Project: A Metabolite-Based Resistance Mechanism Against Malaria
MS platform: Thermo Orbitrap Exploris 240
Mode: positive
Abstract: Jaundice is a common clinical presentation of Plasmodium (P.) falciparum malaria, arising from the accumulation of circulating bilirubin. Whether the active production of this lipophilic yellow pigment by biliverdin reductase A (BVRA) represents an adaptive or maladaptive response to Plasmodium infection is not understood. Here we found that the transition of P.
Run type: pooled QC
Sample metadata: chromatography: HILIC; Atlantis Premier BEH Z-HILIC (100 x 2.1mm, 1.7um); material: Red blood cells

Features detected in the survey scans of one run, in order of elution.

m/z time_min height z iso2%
373.9108 13.20 9.0e4 - -
273.1382 13.20 6.8e4 - -
334.9333 13.20 4.3e4 - -
448.8337 13.20 3.8e4 - -
130.1588 13.22 3.7e5 - -
430.8610 13.22 1.9e5 - -
528.8378 13.22 6.4e4 - -
248.0873 13.22 6.0e4 - -
262.9065 13.22 5.1e4 - -
308.0637 13.23 1.5e5 - -
391.8836 13.23 6.7e4 - -
330.0456 13.23 4.0e4 - -
453.0540 13.23 3.9e4 - -
112.0503 13.23 3.8e4 - -
215.6181 13.23 3.6e4 - -
452.8430 13.25 6.0e4 - -
278.8804 13.25 3.8e4 - -
358.0293 13.28 6.8e4 - -
485.1982 13.31 5.5e4 - -
89.0973 13.34 1.3e5 - -
337.0507 13.35 9.4e4 1 -
335.0733 13.35 4.2e4 - -
124.0390 13.35 4.1e4 - -
398.9856 13.35 3.7e4 - -
169.0945 13.37 1.4e5 - -
399.9834 13.37 8.1e4 - -
857.4681 13.37 6.6e4 - -
779.4260 13.37 4.3e4 - -
489.1711 13.37 4.0e4 - -
857.6685 13.37 3.8e4 - -
267.0712 13.37 3.7e4 - -
213.0979 13.38 3.0e5 - -
136.1061 13.38 1.1e5 - -
152.1293 13.38 6.2e4 - -
779.5170 13.38 5.6e4 - -
132.0765 13.38 5.5e4 - -
148.1096 13.38 5.5e4 - -
478.9896 13.38 5.0e4 - -
302.0067 13.38 4.8e4 - -
293.2178 13.38 3.9e4 - -
175.1146 13.38 3.8e4 - -
587.1481 13.38 3.8e4 - -
482.1526 13.40 5.3e4 - -
301.0089 13.40 4.0e4 - -
387.0297 13.40 4.0e4 - -
86.0962 13.46 1.3e5 - -
103.1227 13.46 1.3e5 - -
708.5101 13.48 4.9e4 - -
425.1959 13.49 7.1e4 1 -
275.9341 13.49 6.9e4 - -
273.2533 13.49 5.3e4 - -
205.1179 13.51 1.5e5 - -
262.1393 13.51 9.1e4 - -
414.8632 13.51 7.0e4 - -
364.0647 13.51 5.6e4 - -
376.3244 13.51 5.1e4 - -
305.1086 13.52 4.1e4 - -
249.0449 13.54 6.4e4 - -
241.0308 13.54 6.2e4 - -
262.9065 13.54 4.7e4 - -
349.2075 13.55 1.0e5 - -
511.0956 13.57 3.8e4 - -
375.3211 13.58 2.1e5 - -
337.1712 13.58 1.9e5 - -
233.1855 13.58 6.3e4 - -
243.0260 13.58 5.4e4 - -
118.0860 13.60 4.8e5 - -
261.0366 13.60 4.8e4 - -
273.0366 13.63 9.7e4 - -
237.0154 13.65 6.4e4 - -
374.3007 13.66 1.3e5 1 -
219.0049 13.66 8.2e4 - -
385.9678 13.66 4.2e4 - -
184.9852 13.68 4.0e5 - -
72.0806 13.68 2.9e5 - -
174.1597 13.69 8.6e4 - -
287.9911 13.69 7.0e4 - -
313.0290 13.69 4.7e4 - -
129.1384 13.71 2.3e5 1 -
218.2223 13.71 9.2e4 - -
134.0939 13.71 8.4e4 - -
347.1667 13.71 5.8e4 - -
233.0781 13.71 5.5e4 - -
286.9931 13.71 4.7e4 - -
779.6987 13.71 4.5e4 - -
189.1594 13.71 4.0e4 - -
147.1619 13.72 1.3e5 - -
483.1218 13.72 9.7e4 - -
235.0219 13.72 8.2e4 - -
138.1137 13.72 7.5e4 - -
385.1452 13.72 7.2e4 - -
155.0788 13.72 6.8e4 - -
275.0375 13.72 6.2e4 - -
675.8659 13.72 4.5e4 2 -
323.1015 13.72 4.2e4 - -
269.1637 13.72 4.1e4 - -
203.2226 13.74 3.9e5 1 -
265.1866 13.74 1.1e5 - -
218.1859 13.74 1.1e5 - -
321.1061 13.74 1.0e5 - -
